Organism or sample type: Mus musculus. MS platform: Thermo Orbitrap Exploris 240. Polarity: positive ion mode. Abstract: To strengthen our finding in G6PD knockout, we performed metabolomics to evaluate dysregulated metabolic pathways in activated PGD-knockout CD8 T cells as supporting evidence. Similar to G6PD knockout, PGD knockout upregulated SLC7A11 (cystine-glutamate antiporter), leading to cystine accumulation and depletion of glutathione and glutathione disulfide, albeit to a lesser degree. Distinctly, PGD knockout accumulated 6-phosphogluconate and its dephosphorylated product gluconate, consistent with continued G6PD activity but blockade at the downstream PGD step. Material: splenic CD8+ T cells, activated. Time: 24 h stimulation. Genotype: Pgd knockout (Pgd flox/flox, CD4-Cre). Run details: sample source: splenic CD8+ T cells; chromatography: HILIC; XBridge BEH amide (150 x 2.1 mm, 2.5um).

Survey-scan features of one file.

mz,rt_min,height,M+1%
167.154,1.09,2.2e5,-
136.112,1.55,5.4e5,-
202.078,1.57,5.2e5,-
136.112,1.68,5.5e5,-
237.911,1.68,3.5e5,-
371.352,1.80,3.1e5,22
393.333,1.80,7.0e4,-
389.362,1.82,1.5e5,22
491.292,1.82,1.3e5,29
388.378,1.82,7.1e4,-
520.355,1.84,8.7e4,31
219.899,1.86,4.3e5,-
221.897,1.86,3.8e5,-
486.346,1.86,3.1e5,23
532.333,1.86,9.0e4,-
260.081,1.86,8.1e4,-
532.320,1.86,7.2e4,-
475.297,1.86,6.4e4,-
458.314,1.86,4.3e4,-
538.272,1.86,3.6e4,-
440.268,1.86,3.5e4,-
492.324,1.88,4.7e5,28
566.303,1.88,2.5e5,28
210.898,1.88,1.1e5,-
212.897,1.88,8.4e4,-
525.253,1.88,6.7e4,37
608.372,1.88,6.0e4,40
508.318,1.88,6.0e4,-
262.080,1.88,3.3e4,-
136.112,1.90,6.6e5,-
618.392,1.90,5.5e5,38
576.382,1.90,4.6e5,33
509.279,1.90,4.1e5,31
487.297,1.90,3.8e5,31
182.165,1.90,3.6e5,8
227.657,1.90,3.6e5,-
643.424,1.90,3.1e5,43
603.403,1.90,3.0e5,-
604.412,1.90,3.0e5,35
574.366,1.90,2.3e5,35
618.439,1.90,1.4e5,34
590.408,1.90,1.3e5,35
610.332,1.90,1.3e5,36
212.149,1.90,1.3e5,-
677.502,1.90,1.1e5,45
633.475,1.90,1.1e5,40
484.331,1.90,1.0e5,27
602.397,1.90,9.4e4,-
257.178,1.90,9.0e4,-
211.199,1.90,8.6e4,-
601.413,1.90,7.8e4,38
662.466,1.90,6.5e4,47
625.413,1.90,6.5e4,35
604.236,1.90,5.9e4,-
212.212,1.90,5.9e4,-
644.455,1.90,5.8e4,30
652.380,1.90,5.5e4,-
389.257,1.90,4.7e4,-
196.180,1.90,4.7e4,-
438.379,1.90,4.5e4,-
599.397,1.90,4.4e4,-
990.614,1.90,4.4e4,-
386.363,1.90,4.3e4,-
973.587,1.90,4.2e4,57
143.154,1.90,4.0e4,-
133.090,1.90,3.8e4,-
720.406,1.90,3.8e4,-
127.123,1.90,3.7e4,-
605.444,1.90,3.6e4,-
238.227,1.90,3.3e4,-
126.082,1.90,3.2e4,-
153.138,1.90,3.2e4,-
202.078,1.91,6.3e5,-
301.205,1.91,2.2e5,10
358.241,1.91,1.1e5,19
649.471,1.91,8.0e4,38
582.301,1.91,7.5e4,30
186.168,1.91,5.8e4,-
476.307,1.91,4.2e4,-
309.160,1.91,3.2e4,-
292.284,1.91,3.2e4,-
330.210,1.93,1.9e5,16
317.151,1.93,9.2e4,-
316.194,1.93,5.9e4,-
189.057,1.93,5.6e4,-
587.209,1.93,4.3e4,-
332.070,1.93,3.6e4,-
336.311,1.93,3.6e4,-
408.368,1.93,3.5e4,-
532.328,1.95,1.3e5,51
424.363,1.95,5.2e4,-
452.394,1.95,4.6e4,-
380.337,1.95,3.8e4,-
629.300,1.95,3.6e4,-
888.575,1.97,5.5e4,49
886.559,1.97,4.7e4,53
884.543,1.97,4.7e4,-
195.118,1.97,4.5e4,-
496.421,1.97,4.2e4,-
860.544,1.97,3.8e4,-
